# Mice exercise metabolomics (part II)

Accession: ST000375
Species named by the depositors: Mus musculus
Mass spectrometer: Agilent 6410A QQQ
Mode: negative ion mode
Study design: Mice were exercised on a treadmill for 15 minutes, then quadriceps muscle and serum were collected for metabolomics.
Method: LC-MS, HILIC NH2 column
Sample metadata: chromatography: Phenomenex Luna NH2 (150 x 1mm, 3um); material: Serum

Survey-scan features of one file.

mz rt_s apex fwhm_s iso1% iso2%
194.945 12 2.7e3 8 - -
173.048 13 2.6e3 8 - -
285.108 25 3.9e3 23 - -
156.953 26 2.7e3 23 - -
208.079 30 3.0e3 8 - -
129.028 32 5.1e3 20 - -
157.132 32 3.8e3 7 - -
313.940 42 3.4e3 15 - -
258.928 42 2.9e3 66 - -
155.954 43 3.2e3 79 - -
156.954 45 2.8e3 31 - -
194.946 46 2.6e3 9 - -
234.931 48 2.5e3 25 - -
194.943 52 3.0e3 6 - -
432.244 53 6.5e3 8 - -
573.320 53 3.9e3 6 - -
517.264 53 3.5e3 5 - -
559.306 53 3.2e3 5 - -
531.276 53 2.7e3 5 - -
431.234 54 3.2e4 7 - -
417.219 54 1.5e4 7 27 -
459.254 54 4.5e3 5 - -
473.259 54 4.0e3 10 - -
487.260 54 3.3e3 10 - -
545.288 54 2.9e3 9 - -
495.440 54 2.8e3 8 - -
403.204 55 1.2e4 9 28 -
445.236 55 5.9e3 7 - -
427.294 55 5.1e3 6 - -
503.253 55 3.7e3 12 - -
461.247 55 3.7e3 11 - -
489.248 55 3.2e3 6 - -
372.241 55 2.8e3 5 - -
477.247 55 2.7e3 11 35 -
343.219 56 2.5e4 8 22 -
329.196 56 1.4e4 6 23 -
375.174 56 1.2e4 9 23 -
357.226 56 1.1e4 10 - -
389.189 56 9.7e3 11 21 -
423.225 56 4.2e3 7 - -
415.230 56 3.8e3 10 - -
421.212 56 3.6e3 7 - -
171.107 56 2.7e3 43 - -
315.188 57 3.6e4 8 19 -
301.172 57 2.0e4 10 18 -
347.154 57 7.0e3 9 21 -
361.163 57 6.8e3 11 - -
333.153 57 4.2e3 7 - -
363.179 57 4.0e3 13 - -
367.169 57 3.3e3 9 - -
393.194 57 3.1e3 9 - -
391.197 57 3.0e3 7 - -
435.229 57 2.8e3 14 - -
397.333 57 2.7e3 8 - -
287.153 58 1.7e4 4 19 -
321.160 58 8.4e3 14 - -
331.164 58 6.7e3 8 - -
359.185 58 6.2e3 7 25 -
305.132 58 5.4e3 15 - -
363.174 58 3.9e3 8 - -
421.205 58 3.4e3 11 - -
438.972 58 3.0e3 8 - -
157.092 58 2.9e3 16 - -
353.152 58 2.8e3 7 - -
365.186 59 7.7e3 11 - -
289.122 59 6.4e3 7 - -
323.145 59 5.0e3 8 - -
351.182 59 4.6e3 8 - -
381.179 59 4.5e3 8 26 -
307.146 60 1.9e4 13 19 -
273.136 60 1.5e4 11 16 -
377.179 60 3.5e3 11 - -
263.119 61 2.1e4 13 14 -
259.124 61 1.2e4 13 18 -
217.083 61 7.6e3 12 - -
127.082 61 6.4e3 19 15 -
244.162 61 4.2e3 14 - -
127.046 61 4.1e3 24 - -
433.298 61 3.6e3 8 - -
388.975 61 3.3e3 9 - -
165.028 61 2.6e3 31 - -
283.193 61 2.5e3 17 - -
327.253 62 1.6e4 7 23 -
285.112 62 1.1e4 10 - -
229.078 62 9.2e3 15 - -
249.103 62 7.7e3 12 16 -
229.108 62 7.3e3 9 - -
303.127 62 5.6e3 10 - -
255.099 62 4.1e3 5 - -
143.076 62 4.1e3 14 - -
277.123 62 3.3e3 11 - -
171.071 62 3.3e3 14 - -
279.120 62 3.0e3 10 - -
243.164 63 3.2e4 14 - -
245.107 63 9.4e3 13 - -
231.095 63 9.1e3 14 - -
233.107 63 8.3e3 10 - -
275.120 63 5.5e3 18 - -
157.056 63 4.6e3 20 - -
261.108 63 4.6e3 15 - -
319.141 63 4.2e3 14 - -
309.106 63 3.8e3 15 - -
241.110 63 3.7e3 10 - -
143.078 63 3.3e3 12 - -
285.211 64 2.2e4 10 - -
205.078 64 1.8e4 14 12 -
129.025 64 1.7e4 22 7 -
229.149 64 1.3e4 26 16 -
238.986 64 8.0e3 35 - -
129.057 64 6.3e3 25 - -
325.169 64 5.6e3 7 - -
185.084 64 4.1e3 8 - -
189.045 64 3.9e3 24 - -
219.090 64 3.8e3 26 - -
213.081 64 3.7e3 14 - -
267.077 64 3.2e3 16 - -
129.095 64 3.0e3 17 - -
227.204 64 2.8e3 7 - -
155.111 64 2.7e3 26 - -
201.117 65 2.8e4 12 12 -
173.050 65 7.0e3 22 - -
203.063 65 5.2e3 22 16 -
85.035 65 3.6e3 20 - -
185.050 65 2.6e3 23 - -
197.018 66 6.1e3 27 - -
203.097 66 4.0e3 10 - -
189.079 66 2.9e3 22 - -
338.978 66 2.7e3 16 - -
194.997 66 2.5e3 32 - -
285.107 67 8.3e3 13 - -
195.038 67 3.2e3 9 - -
253.065 67 2.9e3 13 - -
213.115 67 2.5e3 18 - -
191.061 68 3.2e3 22 - -
225.014 68 3.0e3 7 - -
167.009 73 4.0e3 38 - -
188.107 73 2.7e3 29 - -
289.113 74 2.9e3 8 - -
288.981 75 7.7e3 29 - -
183.006 75 2.9e3 17 - -
287.124 76 3.4e3 13 - -
168.985 76 2.7e3 33 - -
417.080 80 3.6e3 28 33 -
253.030 80 2.7e3 17 - -
227.208 81 3.4e3 40 - -
213.016 82 2.7e3 10 - -
293.180 86 2.6e3 12 - -
271.109 87 2.9e3 18 - -
265.153 88 4.8e3 31 21 -
253.082 88 2.7e3 25 - -
245.100 89 2.7e3 13 - -
233.056 89 2.7e3 7 - -
59.020 92 7.3e3 30 - -
258.928 92 2.9e3 28 - -
239.065 92 2.9e3 10 - -
336.905 93 5.9e3 30 - -
197.013 93 3.3e3 5 - -
263.117 94 3.1e3 6 - -
177.048 95 2.9e3 11 - -
253.026 95 2.8e3 5 - -
417.327 96 5.0e3 7 23 -
233.058 97 3.0e3 22 - -
194.912 97 2.9e3 10 - -
333.161 97 2.6e3 4 - -
281.255 97 2.6e3 22 - -
257.181 100 7.0e3 14 - -
263.120 100 6.5e3 5 - -
231.130 100 3.4e3 6 - -
243.168 101 2.0e4 8 - -
259.159 101 3.2e3 9 20 -
225.054 101 2.9e3 7 - -
261.113 101 2.8e3 13 - -
205.079 102 2.0e4 9 9 -
285.105 102 8.4e3 34 - -
259.097 102 4.6e3 11 - -
241.082 102 4.2e3 9 - -
219.088 102 4.0e3 7 - -
247.086 102 3.7e3 5 - -
233.106 102 3.4e3 16 - -
192.077 102 2.8e3 42 - -
201.120 103 3.7e4 10 12 -
215.136 103 2.1e4 10 14 -
229.151 103 1.1e4 9 18 -
229.083 103 7.3e3 10 - -
131.000 103 6.9e3 10 - -
197.022 103 6.5e3 8 - -
203.062 103 5.3e3 10 20 -
243.096 103 5.3e3 8 - -
189.084 103 5.2e3 13 - -
193.062 103 4.8e3 35 - -
202.120 103 4.6e3 8 - -
115.082 103 4.5e3 53 - -
275.115 103 3.8e3 15 - -
209.077 103 3.5e3 23 - -
195.054 103 3.0e3 5 - -
303.117 103 2.5e3 5 - -
159.074 104 3.2e4 12 9 -
238.989 104 1.2e4 11 8 -
201.048 104 8.8e3 12 - -
257.078 104 6.2e3 12 - -
